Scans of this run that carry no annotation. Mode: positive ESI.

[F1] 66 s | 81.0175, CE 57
{"productMz": [63.007, 64.015, 64.986, 65.994, 81.017], "rel_int": [23, 6, 5, 100, 97]}

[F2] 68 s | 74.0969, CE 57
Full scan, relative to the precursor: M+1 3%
{"productMz": [56.050, 57.070, 74.097], "rel_int": [1, 1, 100]}

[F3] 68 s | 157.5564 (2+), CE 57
{"productMz": [50.016, 51.024, 53.039, 55.019, 55.055, 56.050, 70.066, 77.039, 79.022, 81.034, 84.081, 86.097, 87.092, 95.050, 98.060, 99.045, 102.092, 105.045, 112.076, 112.112, 116.071, 141.001, 164.050, 193.052, 194.056, 200.026, 228.021, 246.032], "rel_int": [4, 11, 38, 12, 4, 15, 38, 13, 10, 4, 5, 7, 100, 98, 83, 6, 5, 43, 14, 12, 55, 36, 17, 68, 4, 5, 30, 22]}

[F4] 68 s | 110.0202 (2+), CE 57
{"productMz": [52.097, 59.178, 63.410, 65.039, 67.450, 69.979, 72.938, 75.813, 80.814, 87.004, 96.010, 113.964, 114.951, 131.975, 140.159], "rel_int": [21, 20, 19, 24, 19, 18, 27, 18, 18, 100, 33, 60, 18, 36, 23]}

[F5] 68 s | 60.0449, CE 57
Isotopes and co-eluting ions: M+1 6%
{"productMz": [55.993, 60.045], "rel_int": [1, 100]}

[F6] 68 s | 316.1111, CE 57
{"productMz": [70.066, 164.050, 193.052, 230.018, 247.045, 273.060, 299.076], "rel_int": [26, 16, 42, 9, 9, 100, 16]}

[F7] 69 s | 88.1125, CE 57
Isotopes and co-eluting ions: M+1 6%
{"productMz": [60.081, 70.066, 88.113], "rel_int": [4, 7, 100]}

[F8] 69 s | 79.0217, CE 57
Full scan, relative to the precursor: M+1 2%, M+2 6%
{"productMz": [61.011, 62.019, 63.998, 79.022], "rel_int": [24, 7, 100, 95]}

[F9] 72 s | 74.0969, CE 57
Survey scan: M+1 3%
{"productMz": [56.050, 57.070, 74.097], "rel_int": [1, 2, 100]}

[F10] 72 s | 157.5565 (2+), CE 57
{"productMz": [51.024, 53.039, 55.019, 56.050, 70.066, 77.039, 79.022, 86.097, 87.092, 95.050, 98.060, 98.097, 102.092, 105.045, 112.076, 112.112, 116.071, 141.001, 157.557, 164.049, 193.052, 194.056, 200.027, 228.021, 246.032], "rel_int": [9, 34, 5, 6, 11, 11, 7, 5, 90, 100, 19, 4, 5, 43, 4, 11, 15, 41, 4, 13, 56, 4, 7, 29, 20]}

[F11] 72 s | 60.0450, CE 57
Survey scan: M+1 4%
{"productMz": [60.045, 60.081], "rel_int": [100, 3]}

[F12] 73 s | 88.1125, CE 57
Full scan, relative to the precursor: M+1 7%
{"productMz": [55.087, 58.368, 70.066, 88.113], "rel_int": [2, 2, 7, 100]}

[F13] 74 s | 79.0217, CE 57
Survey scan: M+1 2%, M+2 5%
{"productMz": [61.011, 62.019, 62.991, 63.998, 79.022], "rel_int": [24, 7, 4, 100, 93]}

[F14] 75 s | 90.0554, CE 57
{"productMz": [54.991, 72.081, 75.896, 90.055], "rel_int": [36, 100, 35, 65]}

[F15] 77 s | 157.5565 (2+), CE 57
{"productMz": [51.024, 53.039, 56.050, 70.066, 77.039, 84.045, 87.092, 95.050, 98.097, 105.045, 112.076, 112.112, 141.001, 164.049, 165.057, 193.052, 194.056, 200.027, 228.021, 246.032], "rel_int": [8, 23, 5, 6, 9, 10, 100, 76, 8, 29, 17, 5, 24, 19, 4, 65, 4, 5, 32, 18]}

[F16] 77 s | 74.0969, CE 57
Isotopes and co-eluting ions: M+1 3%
{"productMz": [56.050, 57.070, 74.097], "rel_int": [2, 2, 100]}

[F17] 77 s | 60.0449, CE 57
{"productMz": [60.045, 60.081], "rel_int": [100, 3]}

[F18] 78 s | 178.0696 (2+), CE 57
{"productMz": [87.092, 157.556, 164.049, 166.562, 193.052, 228.021, 246.032], "rel_int": [100, 31, 16, 8, 54, 39, 26]}

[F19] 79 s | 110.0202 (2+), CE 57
{"productMz": [65.039, 73.644, 82.065, 87.004, 92.050, 95.203, 96.010, 102.555, 105.342, 113.964, 117.744, 131.975, 139.701, 158.314], "rel_int": [20, 21, 48, 100, 21, 20, 24, 22, 23, 36, 23, 29, 22, 22]}

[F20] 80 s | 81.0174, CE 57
{"productMz": [63.007, 64.015, 65.994, 81.018], "rel_int": [23, 9, 100, 94]}

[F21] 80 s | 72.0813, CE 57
{"productMz": [53.039, 55.055, 56.050, 57.058, 72.081], "rel_int": [5, 100, 11, 43, 81]}

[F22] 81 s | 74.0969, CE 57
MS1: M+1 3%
{"productMz": [56.050, 57.045, 57.071, 74.097], "rel_int": [2, 1, 2, 100]}

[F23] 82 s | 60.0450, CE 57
{"productMz": [60.045, 60.081], "rel_int": [100, 2]}

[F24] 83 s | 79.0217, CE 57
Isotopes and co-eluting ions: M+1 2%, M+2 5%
{"productMz": [61.011, 62.019, 63.998, 79.022], "rel_int": [23, 8, 100, 95]}

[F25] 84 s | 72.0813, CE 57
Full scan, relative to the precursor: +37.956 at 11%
{"productMz": [53.039, 55.055, 56.050, 57.058, 72.081], "rel_int": [6, 100, 11, 43, 75]}

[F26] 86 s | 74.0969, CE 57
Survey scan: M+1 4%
{"productMz": [56.050, 57.070, 58.066, 59.073, 74.097], "rel_int": [1, 1, 4, 3, 100]}

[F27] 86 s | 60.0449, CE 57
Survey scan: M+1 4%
{"productMz": [60.045, 60.081], "rel_int": [100, 3]}

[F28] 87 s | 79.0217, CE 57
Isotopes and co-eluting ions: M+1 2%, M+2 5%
{"productMz": [61.011, 62.019, 63.998, 79.022], "rel_int": [24, 7, 100, 96]}

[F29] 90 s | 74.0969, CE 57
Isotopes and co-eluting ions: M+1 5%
{"productMz": [56.050, 57.034, 57.070, 58.066, 59.074, 74.097], "rel_int": [1, 1, 1, 9, 5, 100]}

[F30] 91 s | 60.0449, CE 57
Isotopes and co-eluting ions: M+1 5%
{"productMz": [60.045, 60.081], "rel_int": [100, 2]}

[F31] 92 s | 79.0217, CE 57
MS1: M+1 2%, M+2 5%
{"productMz": [61.011, 62.019, 63.998, 79.022], "rel_int": [23, 7, 100, 90]}

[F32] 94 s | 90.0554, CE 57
{"productMz": [56.844, 57.336, 72.081, 85.845, 90.055], "rel_int": [40, 42, 85, 43, 100]}

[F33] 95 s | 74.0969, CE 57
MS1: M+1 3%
{"productMz": [56.050, 57.070, 58.066, 59.073, 70.092, 74.097], "rel_int": [2, 2, 1, 1, 1, 100]}

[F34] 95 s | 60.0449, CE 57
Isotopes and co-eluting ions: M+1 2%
{"productMz": [60.045, 60.081], "rel_int": [100, 3]}

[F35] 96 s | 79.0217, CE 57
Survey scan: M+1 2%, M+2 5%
{"productMz": [61.011, 62.019, 62.990, 63.998, 79.022], "rel_int": [23, 7, 4, 100, 95]}

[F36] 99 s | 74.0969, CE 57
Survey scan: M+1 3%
{"productMz": [56.050, 57.034, 57.070, 74.097], "rel_int": [2, 1, 8, 100]}

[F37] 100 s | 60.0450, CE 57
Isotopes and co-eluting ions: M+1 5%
{"productMz": [60.045, 60.081], "rel_int": [100, 4]}

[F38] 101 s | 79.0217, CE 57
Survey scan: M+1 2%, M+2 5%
{"productMz": [61.011, 62.019, 63.998, 79.022], "rel_int": [22, 7, 100, 96]}

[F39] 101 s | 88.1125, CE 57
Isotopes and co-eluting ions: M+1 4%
{"productMz": [60.081, 70.066, 70.896, 88.113], "rel_int": [2, 8, 2, 100]}

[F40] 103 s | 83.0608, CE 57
{"productMz": [55.055, 56.050, 83.061], "rel_int": [1, 10, 100]}

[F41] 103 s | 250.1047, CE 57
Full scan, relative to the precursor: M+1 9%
{"productMz": [114.066], "rel_int": [100]}

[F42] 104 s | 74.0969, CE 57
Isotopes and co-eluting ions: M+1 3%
{"productMz": [56.050, 57.034, 57.070, 74.097], "rel_int": [1, 1, 15, 100]}

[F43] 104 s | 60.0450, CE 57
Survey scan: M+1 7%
{"productMz": [60.045, 60.081], "rel_int": [100, 29]}

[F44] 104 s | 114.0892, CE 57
{"productMz": [72.045, 86.072, 104.082], "rel_int": [19, 100, 17]}

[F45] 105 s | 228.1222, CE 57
{"productMz": [114.066, 115.070], "rel_int": [100, 72]}

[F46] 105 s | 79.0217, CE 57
{"productMz": [61.011, 62.019, 63.998, 79.022], "rel_int": [23, 7, 100, 95]}

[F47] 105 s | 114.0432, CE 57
{"productMz": [72.045, 86.072, 104.082], "rel_int": [18, 100, 17]}

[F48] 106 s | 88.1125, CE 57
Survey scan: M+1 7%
{"productMz": [57.045, 60.081, 70.066, 71.061, 88.113], "rel_int": [2, 3, 6, 3, 100]}

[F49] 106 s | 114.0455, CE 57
{"productMz": [68.082, 72.045, 86.072, 104.083], "rel_int": [7, 22, 100, 11]}

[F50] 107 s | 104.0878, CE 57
{"productMz": [58.066, 59.074, 60.081], "rel_int": [19, 4, 100]}

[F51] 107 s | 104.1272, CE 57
{"productMz": [58.066, 59.074, 60.081], "rel_int": [21, 4, 100]}

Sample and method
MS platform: Thermo Q Exactive HF hybrid Orbitrap
Material: bacterial growth medium
Medium: Brain Heart Infusion
Dose: 20 µM
Run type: medium control
Run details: factor: Amoxapine; chromatography: HILIC; ACQUITY UPLC BEH Amide (150 x 2.1mm,1.7um)
Data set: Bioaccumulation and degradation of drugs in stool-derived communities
